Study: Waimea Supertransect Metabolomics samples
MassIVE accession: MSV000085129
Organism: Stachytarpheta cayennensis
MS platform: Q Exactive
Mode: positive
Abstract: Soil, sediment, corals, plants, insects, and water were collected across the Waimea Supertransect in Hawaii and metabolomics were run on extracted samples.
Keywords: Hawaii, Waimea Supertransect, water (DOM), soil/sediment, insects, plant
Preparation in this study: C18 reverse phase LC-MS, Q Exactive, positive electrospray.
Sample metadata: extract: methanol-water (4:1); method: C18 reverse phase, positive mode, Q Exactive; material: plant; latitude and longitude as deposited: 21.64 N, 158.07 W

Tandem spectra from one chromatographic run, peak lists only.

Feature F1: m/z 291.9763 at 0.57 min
x = [80.9485, 83.8925, 90.9772, 250.8988, 250.9507, 254.1143, 268.9605, 277.9431]
rel = [6.0, 4.6, 68.2, 5.1, 36.7, 4.7, 100.0, 5.8]

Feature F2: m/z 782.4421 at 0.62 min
x = [80.9485, 82.9455, 138.9067, 140.9037, 196.8653, 198.8624, 200.8602, 254.8238, 256.8208, 258.8179, 277.0899, 314.7791, 316.7777, 357.0191, 372.7392, 430.6967, 432.6952, 548.6088]
rel = [100.0, 30.3, 10.8, 8.4, 35.0, 35.9, 7.5, 34.2, 52.5, 18.8, 7.0, 13.5, 5.4, 6.7, 8.7, 10.4, 18.3, 5.5]

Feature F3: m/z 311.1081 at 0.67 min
x = [143.0046, 161.0156, 179.0262, 227.0566, 245.0672]
rel = [4.5, 63.7, 34.6, 100.0, 45.3]

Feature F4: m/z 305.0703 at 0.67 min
x = [143.0047, 154.9780, 161.0156, 172.9886, 179.0262, 221.0190, 227.0566, 239.0296, 245.0671]
rel = [5.4, 33.9, 63.1, 15.3, 35.9, 100.0, 48.7, 40.1, 22.9]

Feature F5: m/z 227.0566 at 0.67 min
x = [142.9730, 143.0049, 161.0157, 163.0124, 179.0263, 227.0570]
rel = [5.3, 4.9, 100.0, 4.9, 56.2, 22.2]

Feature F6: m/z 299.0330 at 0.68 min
x = [80.9486, 82.9455, 136.9673, 154.9779, 161.0156, 172.9886, 179.0262, 214.9814, 221.0190, 232.9920, 239.0296]
rel = [9.3, 4.0, 6.8, 73.4, 33.3, 33.6, 20.5, 50.9, 100.0, 19.8, 41.4]

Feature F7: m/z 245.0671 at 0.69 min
x = [80.9484, 82.9456, 128.0196, 143.0051, 161.0156, 179.0262, 186.0730, 186.1001, 198.9263, 204.0396, 221.9425, 227.0566, 245.0674]
rel = [8.9, 7.7, 4.8, 5.4, 100.0, 50.0, 5.1, 4.7, 10.3, 4.7, 6.8, 82.6, 36.9]

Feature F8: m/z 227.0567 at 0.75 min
x = [80.9485, 161.0156, 163.0122, 179.0263, 227.0576]
rel = [7.6, 100.0, 7.7, 49.1, 20.2]

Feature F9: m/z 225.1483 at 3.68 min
x = [95.0860, 97.0651, 99.0445, 107.0859, 109.0652, 113.0966, 121.1015, 123.0807, 123.1168, 125.0963, 139.1117, 147.1172, 149.0964, 165.1275, 167.1069, 183.1383, 207.1381, 225.1466]
rel = [9.2, 24.4, 78.1, 31.0, 25.8, 7.8, 19.8, 19.9, 20.6, 10.7, 9.9, 8.2, 21.6, 21.6, 33.6, 45.0, 31.9, 100.0]

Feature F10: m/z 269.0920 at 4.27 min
x = [233.1150, 269.0919]
rel = [100.0, 32.8]

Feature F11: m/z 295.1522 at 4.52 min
x = [86.0631, 90.9773, 158.9647, 231.1411, 264.7170, 277.1786, 295.1522]
rel = [1.3, 10.1, 3.2, 1.2, 1.5, 2.9, 100.0]

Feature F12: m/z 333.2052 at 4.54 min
x = [79.0550, 81.0709, 93.0708, 95.0863, 105.0708, 107.0864, 109.1016, 117.0707, 121.0655, 131.0863, 133.1017, 135.0811, 145.1023, 159.1172, 163.0761, 297.1863, 315.1945, 333.2033]
rel = [6.9, 9.8, 9.8, 7.3, 9.3, 8.8, 68.1, 7.5, 7.9, 9.4, 8.5, 9.6, 8.3, 6.2, 9.3, 7.0, 19.8, 100.0]

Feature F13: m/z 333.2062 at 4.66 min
x = [79.0551, 81.0705, 91.0550, 93.0706, 95.0859, 105.0704, 109.0653, 109.1016, 117.0705, 119.0861, 131.0858, 135.0810, 143.0858, 155.0852, 161.0964, 297.1847, 315.1969, 333.2048]
rel = [16.1, 25.2, 24.8, 18.3, 22.1, 16.7, 28.5, 48.9, 25.8, 21.4, 21.2, 17.2, 16.5, 18.6, 20.1, 17.7, 23.4, 100.0]

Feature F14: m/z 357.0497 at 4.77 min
x = [81.0707, 90.9773, 91.0580, 114.0737, 220.9352, 288.9231, 324.9867, 339.1930, 341.0202, 342.9973]
rel = [4.5, 35.8, 100.0, 7.1, 34.6, 8.3, 46.0, 19.2, 13.9, 33.1]

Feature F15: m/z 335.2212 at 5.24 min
x = [79.0550, 81.0706, 89.0605, 91.0549, 93.0704, 99.0809, 105.0707, 107.0496, 109.0654, 117.0704, 119.0860, 131.0860, 137.0601, 145.1019, 201.1642, 299.2002, 317.2100, 335.2193]
rel = [15.1, 22.1, 16.6, 13.4, 28.2, 18.7, 12.3, 12.0, 25.2, 18.9, 16.6, 13.1, 14.8, 12.6, 30.3, 20.6, 24.9, 100.0]

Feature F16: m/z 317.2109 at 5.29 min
x = [81.0706, 91.0550, 93.0705, 105.0704, 107.0857, 109.0653, 109.1017, 117.0705, 119.0859, 129.0703, 131.0859, 143.0859, 147.1171, 151.0752, 171.1166, 183.1176, 299.2014, 317.2088]
rel = [12.2, 16.0, 11.0, 9.9, 11.9, 9.2, 14.5, 13.5, 15.5, 9.4, 13.0, 9.4, 9.1, 11.6, 9.0, 11.7, 17.6, 100.0]

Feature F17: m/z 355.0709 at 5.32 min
x = [81.0708, 91.0581, 114.0737, 133.1017, 204.1486, 218.8689, 256.2284, 268.9782, 285.0098, 290.8906, 303.0213, 308.8997, 355.0706]
rel = [5.7, 80.1, 4.6, 4.5, 4.9, 8.2, 4.2, 28.8, 100.0, 4.6, 5.0, 18.0, 62.1]

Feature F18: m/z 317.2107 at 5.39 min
x = [79.0550, 81.0704, 91.0546, 93.0705, 95.0858, 105.0702, 117.0704, 119.0858, 131.0858, 137.0959, 143.0853, 145.1013, 151.1119, 169.1010, 171.1176, 187.1130, 299.2015, 317.2092]
rel = [9.0, 10.9, 11.3, 11.0, 9.2, 7.4, 7.7, 11.5, 9.0, 8.3, 6.7, 11.5, 6.9, 6.5, 8.7, 6.7, 16.0, 100.0]

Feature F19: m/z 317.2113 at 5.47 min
x = [79.0549, 81.0704, 91.0550, 93.0706, 95.0498, 95.0862, 105.0705, 109.1016, 117.0705, 121.0655, 129.0705, 131.0861, 133.0650, 139.1122, 159.0812, 257.1902, 299.2007, 317.2100]
rel = [23.4, 31.9, 11.6, 18.7, 12.4, 11.2, 20.3, 33.0, 13.6, 12.1, 11.7, 21.4, 13.2, 17.1, 17.1, 10.5, 18.6, 100.0]

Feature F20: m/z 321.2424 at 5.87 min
x = [79.0549, 81.0705, 91.0547, 93.0705, 95.0860, 105.0703, 107.0860, 109.1015, 119.0858, 121.1013, 131.0857, 133.1015, 145.1012, 159.1169, 184.8888, 209.1174, 303.2302, 321.2406]
rel = [41.8, 98.7, 29.4, 76.6, 100.0, 35.8, 60.6, 45.5, 45.8, 46.2, 32.4, 52.1, 38.0, 31.6, 43.0, 26.6, 32.0, 70.9]

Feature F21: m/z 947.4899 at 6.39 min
x = [138.0528, 194.0778, 235.1065, 247.1051, 291.1322, 309.1424, 322.1412, 344.1584, 360.1909, 388.1859, 406.1963, 417.2140, 491.2298, 535.2557, 553.2734, 560.3102, 800.4271, 947.4899]
rel = [5.8, 3.0, 6.1, 20.6, 5.7, 7.2, 31.6, 30.0, 3.0, 10.6, 11.4, 3.2, 15.5, 5.0, 3.9, 23.9, 14.0, 100.0]

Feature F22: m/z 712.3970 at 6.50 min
x = [188.1043, 192.0330, 205.0410, 216.1359, 248.0956, 276.1141, 288.0782, 290.0926, 304.9127, 330.1260, 344.1406, 358.1574, 370.1571, 398.1880, 412.2068, 413.2108, 522.3158, 712.3972]
rel = [2.9, 11.6, 25.1, 21.2, 26.6, 18.6, 6.5, 3.3, 2.8, 3.3, 12.8, 2.9, 11.8, 36.1, 2.8, 50.8, 6.6, 100.0]

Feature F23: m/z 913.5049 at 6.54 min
x = [235.1063, 247.1052, 288.1570, 291.1312, 309.1417, 344.1583, 382.1729, 388.1841, 406.1949, 491.2258, 526.3252, 535.2484, 553.2647, 644.3245, 669.3852, 766.4361, 791.3990, 913.5048]
rel = [3.7, 13.6, 20.8, 4.3, 3.6, 27.8, 4.0, 6.2, 9.3, 11.2, 19.5, 3.3, 4.3, 3.2, 4.5, 16.1, 3.4, 100.0]

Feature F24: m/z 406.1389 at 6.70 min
x = [149.0449, 167.0557, 223.0639, 225.0430, 227.0223, 281.0518, 285.0114, 297.0831, 299.0621, 355.0714]
rel = [25.7, 34.2, 100.0, 70.9, 15.2, 15.1, 4.3, 12.3, 59.2, 5.7]

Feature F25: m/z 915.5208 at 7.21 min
x = [79.9818, 97.0406, 154.0830, 188.0695, 235.1052, 247.1051, 268.9826, 290.1722, 321.8015, 344.1586, 385.2513, 386.1737, 406.1944, 491.2252, 528.3398, 671.4024, 768.4460, 915.5232]
rel = [3.5, 3.4, 3.8, 6.7, 4.5, 13.3, 3.9, 20.2, 4.0, 27.2, 6.8, 4.5, 8.9, 12.9, 20.6, 7.9, 16.3, 100.0]

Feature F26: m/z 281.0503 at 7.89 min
x = [91.0578, 109.1303, 128.1643, 130.1525, 220.2135, 261.0219, 267.0000, 281.0506]
rel = [21.7, 12.2, 10.4, 11.2, 11.2, 11.0, 52.5, 100.0]

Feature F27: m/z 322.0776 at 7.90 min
x = [266.9992, 281.0512, 283.0305, 299.0618]
rel = [4.8, 21.3, 16.7, 100.0]

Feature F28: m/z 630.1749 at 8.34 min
x = [91.0580, 167.0563, 223.0639, 225.0429, 227.0238, 268.9796, 281.0506, 285.0097, 297.0843, 299.0620, 355.0700, 355.1129, 359.0274, 371.0995, 373.0800, 429.0872]
rel = [20.5, 4.6, 59.2, 30.5, 8.4, 5.8, 18.2, 31.4, 7.3, 87.1, 100.0, 5.2, 13.3, 11.9, 4.4, 13.0]

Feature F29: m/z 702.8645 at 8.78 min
x = [90.9772, 158.9642, 226.9516, 362.9263, 430.9143]
rel = [36.0, 48.1, 100.0, 18.4, 4.7]

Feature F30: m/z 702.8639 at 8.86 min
x = [90.9772, 158.9642, 226.9516, 362.9270, 430.9132]
rel = [42.7, 53.8, 100.0, 19.2, 4.4]

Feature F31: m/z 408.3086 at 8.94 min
x = [81.0192, 89.8784, 94.0269, 95.0345, 108.0425, 122.0579, 136.0734, 150.0894, 164.1052, 178.1205, 192.1361, 206.1516, 221.1754, 236.1619, 248.1617, 250.1779, 266.1729, 406.2956]
rel = [93.5, 4.7, 33.9, 5.3, 10.2, 6.0, 10.7, 16.9, 14.7, 21.5, 11.9, 20.5, 23.3, 6.6, 8.5, 100.0, 24.3, 7.3]

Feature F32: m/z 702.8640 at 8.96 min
x = [90.9772, 158.9643, 226.9517, 362.9265, 430.9152]
rel = [38.4, 46.9, 100.0, 15.4, 4.6]

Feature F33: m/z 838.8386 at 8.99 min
x = [90.9773, 158.9642, 226.9515, 362.9263, 430.9128]
rel = [31.8, 44.9, 100.0, 19.1, 16.5]

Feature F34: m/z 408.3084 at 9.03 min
x = [81.0192, 94.0269, 107.0636, 122.0583, 136.0735, 150.0900, 164.1051, 178.1215, 192.1362, 206.1518, 221.1763, 236.1626, 248.1625, 250.1778, 266.1724, 406.2969]
rel = [77.1, 36.9, 6.9, 12.8, 11.6, 18.6, 18.9, 24.0, 16.5, 7.4, 23.9, 10.3, 9.8, 100.0, 32.6, 6.4]

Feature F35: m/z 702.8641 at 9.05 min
x = [90.9772, 158.9642, 226.9516, 294.9398, 362.9267, 430.9141]
rel = [36.3, 50.6, 100.0, 5.6, 17.0, 5.3]

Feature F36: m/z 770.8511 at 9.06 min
x = [90.9772, 158.9641, 226.9515, 362.9259, 430.9141]
rel = [32.2, 47.0, 100.0, 17.4, 10.4]

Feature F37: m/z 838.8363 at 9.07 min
x = [90.9772, 158.9642, 226.9289, 226.9515, 294.9398, 362.9260, 430.9137]
rel = [31.3, 50.4, 5.1, 100.0, 6.1, 26.4, 17.6]

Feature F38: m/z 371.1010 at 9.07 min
x = [91.0579, 266.9987, 268.9784, 285.0098, 299.0616, 355.0701]
rel = [46.8, 4.7, 22.3, 100.0, 8.2, 46.7]

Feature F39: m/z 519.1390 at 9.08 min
x = [91.0579, 149.0450, 167.0555, 221.0845, 225.0430, 239.0951, 281.0510, 283.0306, 299.0617, 344.9764, 359.0287, 415.0372]
rel = [17.1, 28.1, 28.2, 5.5, 6.3, 7.0, 23.2, 12.5, 100.0, 24.4, 8.4, 10.7]

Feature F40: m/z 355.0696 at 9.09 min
x = [91.0580, 114.0736, 266.9992, 268.9784, 285.0098, 303.0204, 355.0700]
rel = [73.5, 6.2, 4.7, 22.6, 100.0, 7.2, 69.2]

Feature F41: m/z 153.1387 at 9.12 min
x = [79.9972, 88.0046, 89.0025, 96.0813, 98.0078, 100.0143, 101.0116, 111.0672, 111.0920, 112.0184, 112.0875, 117.9599, 118.9676, 135.9702, 140.9758, 153.1387]
rel = [1.0, 0.8, 12.7, 0.8, 3.6, 1.5, 2.6, 0.6, 0.5, 2.9, 0.7, 5.6, 0.8, 2.8, 1.2, 100.0]

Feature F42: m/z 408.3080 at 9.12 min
x = [81.0192, 94.0269, 108.0426, 122.0580, 136.0734, 150.0891, 164.1048, 178.1205, 192.1356, 206.1519, 220.1678, 221.1750, 236.1629, 248.1630, 250.1779, 266.1725]
rel = [87.5, 41.8, 9.9, 10.4, 17.3, 15.1, 19.2, 20.7, 13.0, 18.8, 4.6, 28.4, 7.4, 6.0, 100.0, 15.6]

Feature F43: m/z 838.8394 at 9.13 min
x = [90.9772, 158.9641, 226.9515, 362.9266, 430.9143]
rel = [30.0, 45.7, 100.0, 25.6, 20.0]

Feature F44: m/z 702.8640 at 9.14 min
x = [90.9773, 158.9642, 226.9516, 294.9391, 362.9265]
rel = [37.5, 53.1, 100.0, 4.9, 17.4]

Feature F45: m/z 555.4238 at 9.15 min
x = [91.0580, 223.0638, 224.0647, 225.0427, 226.0432, 227.0225, 268.9789, 269.9788, 285.0098, 286.0099, 299.0616, 300.0623, 355.0701, 356.0710, 371.1032, 372.1020, 374.0811, 555.4234]
rel = [34.8, 38.6, 27.8, 26.9, 16.6, 5.3, 5.9, 4.6, 36.5, 34.1, 24.5, 25.5, 32.2, 77.2, 8.6, 22.5, 6.3, 100.0]

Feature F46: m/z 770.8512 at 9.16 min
x = [90.9773, 158.9643, 226.9517, 362.9268, 430.9152]
rel = [41.2, 48.2, 100.0, 19.4, 9.0]

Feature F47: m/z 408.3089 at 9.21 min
x = [81.0192, 94.0269, 95.0346, 108.0422, 122.0581, 136.0734, 150.0894, 151.0981, 164.1046, 178.1208, 192.1365, 206.1526, 221.1752, 236.1626, 250.1777, 250.8383, 266.1743, 318.8178]
rel = [85.3, 41.3, 5.3, 7.0, 10.9, 8.7, 20.4, 5.2, 21.5, 15.9, 12.9, 14.2, 33.9, 11.0, 100.0, 4.8, 15.7, 4.8]

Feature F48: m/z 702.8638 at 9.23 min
x = [90.9772, 158.9641, 226.9516, 362.9265, 430.9175]
rel = [37.2, 42.8, 100.0, 16.9, 4.6]

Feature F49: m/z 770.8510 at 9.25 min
x = [90.9772, 158.9642, 226.9516, 294.9398, 362.9267, 430.9132]
rel = [32.6, 50.3, 100.0, 4.9, 17.4, 7.7]

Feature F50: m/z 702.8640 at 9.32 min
x = [90.9772, 158.9642, 226.9516, 294.9387, 362.9267, 430.9160]
rel = [37.8, 49.6, 100.0, 5.0, 16.7, 4.1]

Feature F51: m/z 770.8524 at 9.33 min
x = [90.9772, 158.9642, 226.9516, 362.9268, 430.9149]
rel = [36.8, 44.5, 100.0, 20.1, 10.0]

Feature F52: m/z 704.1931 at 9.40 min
x = [90.9772, 91.0581, 149.0450, 158.9648, 167.0557, 223.0639, 225.0426, 226.9512, 227.0221, 227.9553, 281.0524, 285.0093, 299.0616, 355.0700, 359.0288, 371.1027, 373.0800, 429.0893]
rel = [16.2, 36.3, 10.4, 14.7, 9.2, 69.8, 52.9, 22.6, 9.6, 7.1, 12.1, 46.5, 96.0, 100.0, 47.2, 15.7, 8.7, 29.0]

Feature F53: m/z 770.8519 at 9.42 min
x = [90.9773, 158.9642, 226.9517, 362.9264, 430.9155]
rel = [38.4, 52.8, 100.0, 17.7, 9.4]

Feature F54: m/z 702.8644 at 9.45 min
x = [90.9772, 158.9642, 226.9516, 294.9402, 362.9265, 430.9122]
rel = [39.0, 49.1, 100.0, 4.3, 18.0, 5.1]

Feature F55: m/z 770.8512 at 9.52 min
x = [90.9772, 158.9642, 226.9516, 362.9262, 430.9135]
rel = [34.6, 50.1, 100.0, 18.5, 8.6]

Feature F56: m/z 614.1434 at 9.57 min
x = [91.0580, 149.0452, 167.0556, 223.0637, 225.0432, 281.0515, 297.0830, 299.0618, 344.9766, 357.0487, 359.0288, 400.9854, 415.0372, 418.9955, 431.0675, 475.0028, 489.0587, 563.0742]
rel = [83.6, 42.3, 47.4, 32.1, 36.6, 22.7, 12.3, 100.0, 99.6, 13.3, 47.7, 13.3, 95.3, 44.0, 8.1, 33.3, 10.7, 11.0]

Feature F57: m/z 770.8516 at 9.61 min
x = [90.9772, 158.9643, 226.9517, 362.9267, 430.9156]
rel = [40.5, 49.7, 100.0, 21.2, 8.5]

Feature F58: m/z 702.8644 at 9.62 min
x = [90.9772, 158.9643, 226.9517, 294.9386, 362.9265, 430.9146]
rel = [39.5, 50.9, 100.0, 4.6, 17.5, 4.3]

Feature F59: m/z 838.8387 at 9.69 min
x = [90.9772, 158.9642, 226.9516, 294.9388, 362.9265, 430.9138]
rel = [30.3, 42.7, 100.0, 4.7, 24.9, 16.4]

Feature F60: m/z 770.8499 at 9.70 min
x = [90.9772, 158.9642, 226.9516, 294.9378, 362.9263, 430.9148]
rel = [36.1, 47.0, 100.0, 4.1, 20.5, 9.8]
